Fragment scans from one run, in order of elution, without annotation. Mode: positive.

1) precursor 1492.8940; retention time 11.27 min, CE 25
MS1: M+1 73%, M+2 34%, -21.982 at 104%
[982.7196, 4],[1185.8007, 100],[1186.2769, 1],[1448.8989, 2],[1492.8925, 5]

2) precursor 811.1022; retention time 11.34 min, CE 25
[81.0707, 2],[83.0863, 2],[85.1022, 1],[86.0973, 27],[90.0641, 3],[95.0863, 3],[97.1020, 2],[109.1018, 2],[111.1176, 1],[123.1177, 1],[146.9822, 100],[156.8761, 1],[184.0739, 5],[265.2530, 2],[267.2685, 1],[467.2548, 5],[469.2713, 2],[506.3638, 1],[526.3278, 1],[605.5526, 39],[627.5342, 99],[628.5358, 2],[751.5268, 70],[752.5282, 1]

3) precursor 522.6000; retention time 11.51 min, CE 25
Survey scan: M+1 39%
[522.4158, 1],[522.4522, 1],[522.5992, 100],[522.7468, 1],[522.7853, 1]

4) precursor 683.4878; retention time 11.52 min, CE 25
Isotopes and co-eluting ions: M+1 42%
[90.9775, 3],[153.8688, 1],[313.2726, 1],[337.2741, 1],[359.2562, 2],[615.4989, 100]

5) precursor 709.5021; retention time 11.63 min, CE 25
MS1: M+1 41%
[90.9777, 2],[359.2560, 2],[496.2704, 2],[552.3310, 3],[608.3965, 3],[641.5144, 100],[664.4596, 2]

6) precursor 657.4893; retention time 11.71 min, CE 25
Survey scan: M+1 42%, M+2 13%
[141.9903, 27],[224.1360, 29],[277.1274, 34],[370.3391, 40],[384.3218, 52],[657.4857, 100]

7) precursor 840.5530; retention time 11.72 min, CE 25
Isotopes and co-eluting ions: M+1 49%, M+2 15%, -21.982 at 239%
[75.9530, 1],[86.0972, 2],[125.0007, 1],[167.9807, 6],[184.0743, 34],[185.9908, 3],[210.1288, 1],[230.0385, 1],[349.2120, 3],[357.2759, 2],[428.9829, 1],[463.2237, 6],[471.2869, 2],[485.2089, 1],[528.2495, 7],[536.3096, 2],[655.5662, 1],[797.5089, 3],[840.5508, 100]

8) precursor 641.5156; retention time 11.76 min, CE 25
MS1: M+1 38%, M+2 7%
[303.2298, 1],[337.2760, 1],[339.2888, 2],[359.2523, 1],[641.5112, 100]

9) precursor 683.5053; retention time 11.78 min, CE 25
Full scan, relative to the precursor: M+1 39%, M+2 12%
[149.0021, 84],[156.8345, 76],[413.4870, 72],[683.4958, 100]

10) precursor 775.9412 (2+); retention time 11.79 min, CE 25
[86.2130, 3],[87.6465, 1],[120.0043, 1],[132.9883, 3],[133.3095, 2],[184.0746, 3],[193.9771, 2],[193.9951, 1],[226.0703, 2],[228.9017, 2],[232.0226, 1],[242.0661, 2],[264.0476, 1],[285.5777, 1],[304.8406, 1],[352.0127, 2],[352.0628, 46],[634.5827, 4],[766.7659, 1],[766.9328, 9],[775.9395, 100],[816.6683, 1],[996.7280, 3],[1008.7761, 1],[1199.8163, 55],[1307.7908, 2],[1510.9091, 1],[1528.8740, 4]

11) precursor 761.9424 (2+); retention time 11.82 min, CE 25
[138.0559, 7],[184.0740, 100],[185.0774, 8],[186.0765, 14],[204.0880, 19],[252.2700, 8],[264.2696, 100],[265.2739, 13],[282.2797, 14],[283.5748, 8],[302.0563, 18],[320.0659, 6],[363.0604, 19],[381.0723, 15],[404.0898, 5],[464.1082, 13],[497.8477, 31],[498.3498, 12],[506.8534, 17],[566.1414, 17],[599.3894, 91],[599.8904, 51],[608.3936, 47],[608.8980, 24],[614.6248, 7],[632.6367, 18],[771.2025, 5],[873.2221, 10]

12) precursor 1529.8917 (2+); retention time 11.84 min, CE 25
[133.3094, 3],[186.0772, 5],[204.0878, 23],[264.2688, 6],[285.0438, 2],[290.0882, 3],[327.0548, 5],[352.0627, 23],[366.1427, 6],[632.6415, 7],[816.6689, 4],[834.6754, 3],[856.6620, 4],[996.7281, 4],[1018.7025, 5],[1019.7039, 3],[1199.8180, 100],[1200.8210, 52],[1201.1320, 3],[1201.8066, 3],[1221.7770, 4],[1222.7820, 3],[1307.8062, 8],[1308.7899, 7],[1325.7953, 3],[1510.8867, 12],[1511.8806, 7],[1529.8877, 38]

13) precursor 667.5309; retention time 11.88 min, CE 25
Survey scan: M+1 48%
[166.8746, 1],[166.8923, 1],[329.2465, 2],[339.2906, 2],[361.2727, 1],[363.2893, 1],[385.2722, 2],[667.5288, 100]

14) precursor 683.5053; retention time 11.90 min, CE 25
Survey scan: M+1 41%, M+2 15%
[95.0865, 45],[125.5851, 42],[301.5620, 100],[515.3344, 47],[683.5136, 94]

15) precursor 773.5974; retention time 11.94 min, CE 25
[86.0974, 4],[125.0005, 2],[184.0741, 100],[632.5720, 10]

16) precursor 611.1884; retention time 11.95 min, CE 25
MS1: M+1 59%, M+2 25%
[91.0581, 13],[149.0455, 4],[167.0563, 10],[221.0847, 4],[225.0443, 4],[239.0955, 31],[240.0971, 18],[285.0106, 15],[286.0109, 12],[299.0627, 21],[300.0645, 17],[313.2760, 14],[337.2756, 10],[345.9769, 5],[355.0716, 65],[356.0719, 100],[373.0814, 7],[374.0814, 8],[401.9839, 4],[415.0378, 5],[416.0388, 7],[418.9915, 4],[419.9965, 12],[490.0540, 4],[563.4277, 4],[575.5034, 13],[576.5073, 4],[611.1843, 5]

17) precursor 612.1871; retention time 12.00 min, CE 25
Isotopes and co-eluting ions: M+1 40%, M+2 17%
[91.0584, 16],[144.8874, 5],[149.0458, 5],[167.0560, 15],[214.8411, 4],[239.0956, 31],[240.0963, 8],[241.0917, 9],[285.0106, 17],[286.0098, 9],[287.0098, 11],[299.0628, 17],[300.0634, 9],[301.0610, 15],[313.2747, 24],[314.2768, 6],[339.2882, 8],[355.0724, 46],[356.0710, 34],[357.0701, 100],[375.0796, 9],[417.0339, 8],[419.0052, 5],[420.9945, 12],[491.0570, 6],[577.5187, 14],[612.1900, 6]

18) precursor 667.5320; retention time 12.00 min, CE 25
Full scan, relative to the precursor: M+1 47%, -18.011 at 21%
[102.1281, 5],[144.1037, 2],[171.8052, 2],[218.0716, 2],[229.9885, 4],[242.1186, 2],[329.2412, 2],[532.8105, 2],[572.3243, 2],[667.5226, 100]

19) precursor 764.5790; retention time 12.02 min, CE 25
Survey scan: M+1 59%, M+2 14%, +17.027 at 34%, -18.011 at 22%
[102.1286, 100],[110.9193, 2],[184.0742, 2],[325.9816, 2],[623.5063, 8]

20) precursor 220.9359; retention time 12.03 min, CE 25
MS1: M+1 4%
[81.0710, 2],[90.9776, 100],[91.0551, 2],[95.0507, 2],[97.0091, 2],[107.0865, 3],[119.0867, 2],[121.1017, 2],[133.1023, 3],[168.0303, 3],[175.1128, 4],[175.1477, 2],[179.1070, 2],[193.1588, 3],[203.1082, 4],[203.1438, 2],[203.1801, 3],[219.1043, 2]

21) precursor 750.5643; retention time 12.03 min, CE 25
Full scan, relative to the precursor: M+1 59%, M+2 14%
[88.1130, 100],[184.0742, 56],[185.0775, 12],[197.1870, 4],[303.7799, 4],[453.3601, 4],[477.3652, 6],[479.3752, 5],[575.5061, 6],[750.5568, 4]

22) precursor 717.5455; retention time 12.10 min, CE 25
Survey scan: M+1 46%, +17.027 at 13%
[232.8061, 2],[318.3238, 2],[351.2314, 4],[367.3225, 2],[407.2595, 3],[407.8686, 2],[717.5501, 100]

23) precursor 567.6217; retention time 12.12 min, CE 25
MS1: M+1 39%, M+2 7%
[83.2740, 6],[88.1131, 100],[125.2551, 6],[218.6462, 5],[226.9522, 11],[229.3748, 7],[480.5160, 38]

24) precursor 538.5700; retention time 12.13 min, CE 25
[226.7891, 74],[299.0623, 63],[301.0618, 41],[349.1852, 19],[400.3705, 19],[480.5175, 100]

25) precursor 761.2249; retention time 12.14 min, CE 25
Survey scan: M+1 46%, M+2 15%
[91.0584, 10],[149.0459, 8],[167.0563, 23],[184.0742, 100],[225.0438, 10],[239.0959, 16],[240.0972, 13],[241.0931, 6],[299.0628, 48],[300.0635, 41],[301.0600, 39],[302.0604, 15],[355.0705, 7],[356.0726, 8],[357.0691, 7],[358.0703, 6],[359.0302, 18],[360.0312, 21],[361.0269, 21],[362.0274, 13],[416.0408, 9],[417.0356, 12],[418.0363, 10],[430.0926, 5],[431.0885, 9],[432.0869, 8],[506.1061, 9],[619.5696, 18]

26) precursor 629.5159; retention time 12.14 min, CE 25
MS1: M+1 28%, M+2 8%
[82.0441, 1],[288.9223, 2],[303.2303, 1],[314.2765, 3],[317.8877, 1],[327.2901, 2],[356.2889, 2],[359.2567, 2],[379.9979, 1],[406.7027, 1],[420.9051, 1],[441.6819, 1],[576.5023, 2],[594.5193, 2],[629.5117, 100]

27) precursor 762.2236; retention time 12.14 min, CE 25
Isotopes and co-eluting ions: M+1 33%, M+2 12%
[91.0582, 19],[167.0567, 28],[168.0567, 11],[169.0535, 10],[184.0742, 100],[185.0774, 14],[225.0439, 11],[239.0961, 23],[240.0965, 13],[241.0935, 15],[299.0629, 55],[300.0636, 43],[301.0608, 75],[302.0620, 26],[303.0582, 16],[356.0708, 12],[357.0699, 25],[359.0278, 14],[360.0289, 17],[361.0274, 41],[362.0278, 15],[363.0249, 12],[417.0326, 25],[419.0327, 16],[431.0868, 16],[432.0862, 10],[505.1035, 13],[620.5714, 17]

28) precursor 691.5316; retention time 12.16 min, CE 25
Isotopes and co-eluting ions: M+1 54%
[160.8873, 2],[341.3073, 3],[351.2312, 4],[407.2574, 3],[656.6734, 2],[691.5302, 100]

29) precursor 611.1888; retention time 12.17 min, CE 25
[87.8814, 4],[88.0988, 3],[91.0584, 13],[149.0459, 4],[167.0567, 9],[221.0854, 3],[229.9248, 4],[239.0956, 30],[240.0976, 19],[285.0114, 17],[286.0116, 14],[299.0633, 21],[300.0643, 19],[313.2747, 13],[337.2761, 3],[345.9809, 4],[355.0714, 73],[356.0719, 100],[373.0808, 8],[374.0826, 14],[414.2278, 4],[416.0390, 11],[418.9983, 7],[419.9965, 12],[487.3464, 3],[490.0575, 5],[575.5054, 10],[611.1858, 7]

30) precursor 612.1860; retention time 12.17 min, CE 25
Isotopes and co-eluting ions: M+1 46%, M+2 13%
[91.0580, 17],[124.1190, 5],[167.0557, 16],[230.0004, 7],[237.9514, 5],[239.0952, 36],[240.0957, 10],[241.0940, 11],[285.0101, 19],[286.0084, 7],[287.0077, 17],[299.0622, 25],[300.0625, 12],[301.0600, 18],[313.2747, 19],[339.2912, 13],[355.0717, 59],[356.0721, 40],[357.0688, 100],[375.0797, 10],[417.0404, 8],[420.9941, 11],[577.5170, 17],[612.1860, 8]

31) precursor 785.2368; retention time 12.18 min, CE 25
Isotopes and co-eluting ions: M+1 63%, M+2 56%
[86.0973, 6],[111.1405, 5],[152.9725, 4],[184.0743, 100],[391.3025, 5],[764.2130, 6]

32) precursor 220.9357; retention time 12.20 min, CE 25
[90.9775, 100],[95.0869, 2],[123.0826, 2],[133.1015, 3],[144.8811, 2],[157.1019, 2],[161.0969, 3],[161.1339, 2],[185.1340, 2],[203.1081, 2],[203.1436, 2],[203.1802, 3]

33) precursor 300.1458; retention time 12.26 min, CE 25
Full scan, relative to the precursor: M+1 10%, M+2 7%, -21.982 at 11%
[75.0341, 2],[81.0706, 2],[89.0604, 2],[95.0864, 2],[97.1023, 2],[133.0866, 2],[136.0385, 1],[175.0887, 1],[216.9517, 1],[223.1309, 1],[265.1801, 2],[265.2173, 3],[265.8417, 1],[300.1458, 100]

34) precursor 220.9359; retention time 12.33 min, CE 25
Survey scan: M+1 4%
[81.0707, 2],[90.9776, 100],[109.0658, 3],[110.9389, 2],[121.1020, 2],[133.1015, 2],[135.9563, 2],[161.0961, 3],[161.1330, 4],[175.1129, 3],[175.1482, 2],[203.1083, 4],[203.1789, 3]

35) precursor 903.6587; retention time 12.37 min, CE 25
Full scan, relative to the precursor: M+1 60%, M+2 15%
[86.0973, 13],[104.1071, 1],[146.9824, 8],[226.7406, 2],[603.5352, 2],[612.6108, 2],[630.6212, 2],[652.6029, 100],[776.5955, 94],[826.5037, 2],[835.6693, 85],[885.5772, 2]

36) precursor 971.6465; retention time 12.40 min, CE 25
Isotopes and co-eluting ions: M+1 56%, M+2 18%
[86.0974, 16],[104.1077, 4],[146.9822, 7],[163.1445, 1],[163.1588, 1],[194.1416, 1],[208.9090, 1],[313.9626, 7],[340.9498, 2],[491.3249, 1],[612.6090, 2],[622.6022, 1],[652.6032, 96],[652.7106, 1],[653.5997, 3],[654.6147, 1],[687.3207, 2],[776.5960, 95],[776.7330, 1],[777.5974, 4],[793.0634, 1],[835.6697, 100],[835.8246, 1],[836.6664, 2],[837.6673, 1],[903.6282, 2],[925.5676, 9],[940.5382, 1]

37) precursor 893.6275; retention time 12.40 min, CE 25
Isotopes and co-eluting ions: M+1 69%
[86.0974, 19],[104.1079, 4],[125.0008, 3],[146.9824, 8],[163.1585, 2],[184.0741, 77],[185.0770, 7],[194.1412, 1],[227.8647, 2],[227.8872, 2],[261.7848, 1],[274.0315, 2],[292.0417, 3],[293.0430, 1],[612.6182, 3],[619.5292, 1],[622.5884, 2],[630.6182, 2],[652.6030, 100],[653.6016, 6],[776.5959, 94],[777.5934, 5],[778.6006, 2],[799.5618, 1],[835.4880, 2],[835.6699, 89],[836.6683, 4],[843.6378, 2]

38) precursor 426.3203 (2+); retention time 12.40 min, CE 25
[78.6612, 3],[83.2124, 2],[86.0971, 2],[87.6426, 2],[94.4161, 2],[115.8572, 2],[121.2546, 2],[184.0751, 2],[198.9694, 3],[211.0293, 2],[243.6375, 3],[258.0427, 3],[258.4711, 2],[264.2687, 7],[301.5555, 7],[326.4393, 2],[372.0998, 2],[417.3148, 36],[426.3211, 100],[446.8344, 3],[452.3723, 3],[639.7048, 2]

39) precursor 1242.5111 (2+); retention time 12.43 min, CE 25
[86.0974, 10],[86.2851, 2],[86.2916, 1],[92.8485, 3],[92.8558, 1],[104.1076, 4],[146.9826, 4],[198.0891, 2],[208.9087, 1],[229.1132, 1],[630.6216, 1],[652.6032, 56],[653.6058, 11],[776.5959, 80],[777.6011, 16],[835.6697, 100],[836.6737, 25],[1648.3490, 3],[1649.3542, 2]

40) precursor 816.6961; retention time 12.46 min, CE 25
[86.0973, 4],[125.0004, 3],[184.0740, 100],[185.0773, 11],[186.0783, 7]

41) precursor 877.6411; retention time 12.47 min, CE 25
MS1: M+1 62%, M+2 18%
[86.0973, 12],[89.9578, 2],[89.9649, 1],[95.0855, 1],[104.1070, 1],[146.9823, 7],[184.0738, 1],[577.5206, 3],[578.5236, 2],[586.5943, 2],[603.5374, 2],[626.5871, 89],[750.5796, 100],[800.4874, 1],[809.6537, 92],[859.5582, 1]

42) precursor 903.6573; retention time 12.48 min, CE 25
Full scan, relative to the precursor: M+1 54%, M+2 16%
[86.0973, 17],[104.1082, 3],[110.9278, 1],[144.8837, 1],[146.9823, 7],[168.0233, 1],[176.8680, 1],[208.9098, 1],[292.0417, 1],[571.9693, 1],[603.5303, 1],[604.5383, 2],[612.6041, 2],[622.5898, 1],[626.5849, 3],[627.5917, 2],[630.6205, 2],[652.6031, 98],[750.5775, 5],[751.5761, 1],[776.5956, 100],[809.6528, 3],[826.4959, 2],[835.4836, 2],[835.6694, 92],[835.8141, 1],[835.8544, 2],[885.5703, 2]

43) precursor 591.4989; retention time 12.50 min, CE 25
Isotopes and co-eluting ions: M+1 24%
[79.0249, 3],[85.1018, 9],[88.9552, 3],[95.0858, 3],[168.0450, 3],[279.2322, 4],[313.2770, 3],[473.9130, 3],[543.4293, 3],[591.4960, 100]

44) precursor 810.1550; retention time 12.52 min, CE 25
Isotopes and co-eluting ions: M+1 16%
[86.0973, 15],[89.9587, 1],[146.9823, 12],[586.5933, 3],[604.6066, 2],[626.5863, 100],[750.5787, 81]

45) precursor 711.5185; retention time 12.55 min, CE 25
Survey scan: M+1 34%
[90.9772, 3],[160.8768, 1],[160.8898, 1],[339.2903, 1],[361.2727, 2],[643.5301, 100]

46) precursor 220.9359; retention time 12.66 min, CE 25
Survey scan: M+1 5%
[81.0709, 2],[90.9776, 100],[93.0709, 2],[105.0712, 3],[107.0869, 2],[109.1027, 2],[119.0868, 3],[121.1019, 3],[133.1017, 2],[138.9519, 2],[147.1173, 3],[148.1877, 2],[156.0063, 2],[161.0961, 3],[161.1325, 2],[163.0523, 2],[163.0747, 2],[168.0269, 2],[174.0783, 2],[175.1125, 3],[175.1499, 2],[179.1059, 2],[203.1443, 3],[203.1800, 4]

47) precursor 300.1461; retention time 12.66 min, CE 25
[75.0342, 2],[78.8999, 1],[89.0609, 1],[112.1208, 1],[133.0863, 3],[230.1005, 2],[238.2132, 1],[247.1701, 1],[265.1803, 3],[265.2151, 2],[300.1457, 100]

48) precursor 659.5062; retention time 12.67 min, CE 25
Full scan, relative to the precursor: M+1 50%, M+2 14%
[89.0607, 75],[95.0997, 33],[133.0874, 49],[174.1950, 33],[659.5001, 100]

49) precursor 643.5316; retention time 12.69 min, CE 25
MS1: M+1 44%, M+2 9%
[160.8746, 1],[160.8913, 1],[303.2316, 1],[337.2752, 1],[341.3065, 1],[359.2567, 2],[643.5274, 100]

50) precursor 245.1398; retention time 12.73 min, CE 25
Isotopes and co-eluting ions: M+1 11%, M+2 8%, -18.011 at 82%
[81.0709, 16],[83.0867, 20],[90.9775, 8],[93.0716, 7],[95.0865, 8],[97.1021, 38],[101.0610, 7],[107.0863, 16],[109.1020, 10],[111.0450, 9],[111.0821, 8],[121.1021, 13],[125.0969, 65],[130.8495, 7],[133.1016, 12],[135.0811, 8],[143.1077, 10],[153.0547, 8],[171.1029, 12],[175.0983, 9],[185.1363, 8],[189.1131, 100],[203.1289, 17],[207.8475, 7],[212.0694, 6],[227.1278, 15],[240.2583, 7],[245.1381, 100]

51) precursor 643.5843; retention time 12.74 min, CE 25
[160.8750, 63],[160.8908, 33],[303.2310, 32],[337.2769, 52],[341.3081, 54],[359.2577, 100]

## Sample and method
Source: Mus musculus
Instrument: Thermo Q Exactive Plus Orbitrap
Genotype: LBP overexpression knock-in (LBP KI/KI)
Material: liver
Time: 16 weeks
Treatment: normal diet
Method: positive mode, reversed phase C18
This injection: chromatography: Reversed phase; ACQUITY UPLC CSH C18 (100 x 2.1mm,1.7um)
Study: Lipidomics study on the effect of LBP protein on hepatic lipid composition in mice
